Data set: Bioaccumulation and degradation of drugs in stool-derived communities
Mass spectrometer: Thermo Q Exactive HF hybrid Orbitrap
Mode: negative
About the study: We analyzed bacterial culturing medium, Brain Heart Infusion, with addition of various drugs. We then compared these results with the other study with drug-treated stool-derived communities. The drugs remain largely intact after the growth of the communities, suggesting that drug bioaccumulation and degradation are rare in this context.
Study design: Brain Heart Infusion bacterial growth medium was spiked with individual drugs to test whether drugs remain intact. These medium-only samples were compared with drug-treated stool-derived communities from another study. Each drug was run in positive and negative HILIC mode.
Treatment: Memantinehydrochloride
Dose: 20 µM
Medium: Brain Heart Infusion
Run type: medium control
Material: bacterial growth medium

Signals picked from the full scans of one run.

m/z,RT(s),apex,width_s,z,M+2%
495.190,153,1.9e5,3,-,-
331.998,153,1.4e6,3,-,-
467.972,153,7.1e5,3,-,-
535.960,153,5.6e5,2,-,-
603.948,153,4.0e5,3,-,-
475.181,153,3.9e5,3,1,-
671.936,153,3.1e5,2,-,-
117.918,153,2.7e5,3,-,-
739.923,153,2.6e5,1,-,-
156.077,153,2.1e5,3,-,-
326.135,153,1.4e5,3,-,-
264.010,153,1.5e6,3,-,-
105.018,153,1.4e6,1,-,-
399.985,153,9.7e5,3,1,-
285.107,153,3.3e5,5,-,-
227.077,154,1.0e6,2,1,-
473.208,154,6.6e5,3,-,-
201.981,154,3.9e5,2,-,-
483.023,154,2.9e5,2,-,-
270.146,154,2.1e5,2,-,-
506.237,154,1.5e6,3,1,-
219.081,154,1.5e6,3,1,-
299.098,154,1.1e6,2,-,-
381.188,154,1.1e6,2,-,-
124.007,154,1.0e6,2,-,-
602.284,154,8.3e5,2,1,-
499.205,154,7.1e5,2,-,-
347.047,154,6.9e5,3,-,-
415.035,154,5.5e5,2,-,-
114.055,154,4.3e5,4,-,-
305.018,154,3.5e5,2,-,-
272.162,154,3.4e5,3,-,-
512.273,154,3.2e5,2,-,-
350.109,154,3.1e5,2,-,-
338.134,154,2.7e5,2,-,-
256.094,154,1.8e5,2,-,-
342.131,154,1.7e5,2,-,-
427.183,154,1.6e5,2,-,-
372.214,154,1.3e5,2,-,-
77.024,155,1.1e6,2,-,-
284.162,155,1.1e6,3,-,-
77.026,155,1.0e6,2,-,-
411.199,155,1.0e6,2,-,-
129.032,155,9.2e5,2,-,-
338.109,155,8.8e5,2,-,-
173.056,155,8.2e5,2,-,-
68.995,155,8.0e5,8,-,-
356.146,155,7.7e5,3,-,-
202.108,155,4.1e5,3,-,-
569.259,155,4.0e5,2,-,-
370.162,155,3.3e5,4,-,-
326.109,155,2.9e5,2,-,-
416.131,155,2.9e5,3,-,-
115.003,155,1.5e6,1,-,-
249.091,155,1.3e6,3,-,-
144.029,155,1.2e6,2,-,-
332.183,155,1.1e6,2,-,-
131.034,155,9.3e5,3,-,-
216.051,155,9.2e5,2,-,-
132.029,155,9.2e5,2,-,-
185.056,155,8.8e5,6,-,-
134.017,155,8.7e5,2,-,-
217.030,155,8.3e5,2,-,-
193.071,155,8.1e5,2,-,-
371.266,155,6.7e5,2,-,-
242.078,155,5.0e5,4,-,-
204.051,155,5.0e5,5,-,-
218.067,155,4.5e5,1,-,-
207.051,155,4.3e5,3,-,-
262.093,155,4.3e5,3,-,-
117.928,155,3.8e5,2,-,-
176.056,155,3.8e5,2,-,-
327.131,155,3.6e5,2,-,-
393.188,155,3.6e5,5,-,-
443.179,155,3.4e5,3,-,-
341.183,155,3.2e5,5,-,-
415.220,155,3.1e5,3,-,-
352.151,155,2.6e5,5,-,-
357.214,155,2.4e5,2,-,-
328.115,155,1.4e6,2,-,-
293.115,155,1.3e6,2,1,-
129.019,155,1.1e6,7,-,-
354.131,155,8.1e5,2,-,-
222.077,155,2.9e5,3,-,-
95.013,155,2.7e5,4,-,-
125.024,155,2.6e5,2,-,-
666.348,156,1.5e6,3,1,-
440.252,156,1.1e6,2,-,-
85.028,156,1.1e6,2,-,-
186.040,156,1.1e6,2,-,-
344.183,156,1.1e6,3,-,-
583.310,156,1.1e6,3,1,-
470.189,156,5.3e5,2,-,-
280.989,156,4.6e5,2,-,-
275.089,156,4.5e5,3,-,-
259.007,156,4.1e5,2,-,-
121.029,156,4.1e5,8,-,-
439.220,156,3.6e5,3,-,-
264.110,156,3.6e5,3,-,-
152.986,156,3.4e5,2,-,-
302.156,156,2.3e5,2,-,-
213.001,156,1.9e5,3,-,-
72.992,156,1.5e5,3,-,-
177.040,156,1.4e6,5,-,-
353.157,156,9.2e5,2,-,-
205.065,156,9.0e5,3,-,-
132.066,156,4.6e5,2,-,-
232.931,156,4.2e5,2,-,-
405.029,156,2.9e5,2,-,-
486.237,156,1.9e5,2,-,-
640.332,157,1.3e6,2,1,-
188.093,157,1.3e6,4,-,-
292.131,157,6.6e5,3,-,-
774.332,157,6.5e5,3,1,-
435.200,157,6.4e5,2,-,-
704.309,157,5.9e5,3,1,-
335.146,157,5.4e5,3,-,-
343.199,157,2.5e5,5,-,-
447.192,157,1.4e6,3,1,-
302.172,157,9.8e5,2,-,-
576.235,157,7.9e5,2,-,-
159.040,157,5.0e5,2,-,-
190.279,157,4.6e5,5,-,-
349.162,157,4.3e5,12,-,-
104.034,157,3.9e5,4,-,-
129.102,157,3.8e5,3,-,-
286.104,157,3.5e5,3,-,-
371.194,157,3.3e5,5,-,-
233.078,157,2.7e5,2,-,-
473.153,157,2.5e5,2,-,-
147.040,157,2.2e5,2,-,-
60.766,157,2.1e5,2,-,-
99.008,157,1.6e5,7,-,-
431.142,157,1.0e6,1,-,-
351.105,157,5.7e5,2,-,-
261.073,157,4.8e5,2,-,-
329.060,157,4.6e5,2,-,-
327.118,157,2.8e5,3,-,-
283.055,157,2.7e5,2,-,-
64.783,157,2.5e5,3,-,-
399.273,157,2.4e5,4,-,-
274.131,157,2.0e5,2,-,-
60.765,157,1.5e5,2,-,-
854.428,158,5.7e5,2,-,-
406.183,158,3.9e5,4,-,-
433.194,158,3.8e5,2,-,-
373.123,158,2.9e5,2,-,-
64.782,158,2.6e5,2,-,-
260.127,158,2.2e5,3,-,-
365.157,158,2.1e5,2,-,-
359.056,158,1.7e5,2,-,-
275.071,158,7.4e5,3,-,-
331.113,158,5.4e5,3,-,-
250.095,158,3.5e5,5,-,-
576.271,158,3.3e5,2,-,-
277.123,158,2.4e5,3,-,-
301.131,158,2.1e5,2,-,-
124.040,158,1.7e5,11,-,-
435.246,159,5.9e5,2,-,-
242.126,159,5.1e5,2,-,-
218.116,159,1.6e5,2,-,-
436.157,159,9.7e5,2,-,-
395.131,159,7.4e5,3,-,-
355.199,159,6.3e5,4,-,-
85.028,159,5.8e5,3,-,-
353.048,159,4.2e5,2,-,-
163.024,159,3.4e5,5,-,-
439.194,159,2.9e5,2,-,-
372.140,159,2.7e5,2,-,-
468.220,159,2.3e5,3,-,-
364.199,159,2.2e5,2,-,-
389.131,159,1.8e5,3,-,-
191.029,160,1.5e6,6,-,-
156.066,160,1.2e6,3,-,-
438.210,160,1.1e6,2,-,-
281.114,160,1.0e6,3,-,-
209.066,160,9.9e5,4,-,-
315.093,160,9.0e5,3,-,-
387.060,160,8.8e5,2,-,-
130.061,160,7.7e5,2,-,-
354.141,160,7.6e5,2,-,-
332.183,160,6.2e5,2,-,-
191.763,160,5.6e5,6,-,-
171.040,160,4.2e5,2,-,-
310.097,160,3.6e5,5,-,-
187.072,160,3.4e5,3,-,-
223.028,160,2.9e5,2,-,-
367.106,160,2.7e5,2,-,-
202.035,160,2.7e5,3,-,-
401.205,160,2.4e5,8,-,-
276.073,160,2.4e5,5,-,-
357.104,160,2.0e5,3,-,-
360.178,160,1.5e6,3,1,-
278.125,160,1.5e6,3,1,-
316.115,160,1.4e6,2,-,-
227.104,160,1.2e6,3,-,-
348.124,160,1.2e6,2,-,-
278.981,160,1.2e6,3,-,-
229.047,160,1.1e6,2,-,-
626.298,160,1.0e6,2,1,-
